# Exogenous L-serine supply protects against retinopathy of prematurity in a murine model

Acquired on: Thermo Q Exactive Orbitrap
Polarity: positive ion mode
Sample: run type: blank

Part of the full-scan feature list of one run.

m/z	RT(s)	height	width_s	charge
115.087	790	2.8e4	10	-
114.055	790	2.6e4	10	-
424.063	790	1.9e4	10	-
355.018	790	1.7e4	10	-
141.995	790	1.5e4	15	-
482.944	790	8.8e3	14	-
87.056	790	7.8e3	30	-
179.982	792	3.6e4	22	-
198.084	792	1.3e4	11	-
220.999	792	1.1e4	22	-
224.048	792	7.3e3	54	-
245.089	792	7.0e3	6	-
130.097	792	6.8e3	9	-
488.002	792	6.5e3	6	-
79.042	793	4.9e4	14	-
82.066	793	1.2e4	15	-
271.131	793	9.2e3	9	-
84.432	793	8.5e3	34	-
68.050	794	3.8e4	10	-
201.963	794	1.8e4	26	-
444.959	794	1.4e4	17	-
266.021	794	1.2e4	30	-
389.131	794	1.0e4	13	-
372.544	794	8.4e3	9	-
744.080	794	8.1e3	9	-
401.918	794	6.7e3	25	-
107.086	794	6.0e3	10	-
133.962	794	5.9e3	73	-
104.052	796	5.4e4	8	-
338.029	796	1.3e4	14	-
221.736	796	6.3e3	36	-
257.959	797	1.2e4	30	-
151.011	797	6.4e3	26	-
321.951	798	3.4e4	30	-
282.117	798	1.0e4	12	-
405.954	798	6.4e3	21	-
241.985	800	5.4e4	29	-
337.925	800	6.8e3	22	-
185.990	801	3.2e4	26	-
423.899	801	9.4e3	28	-
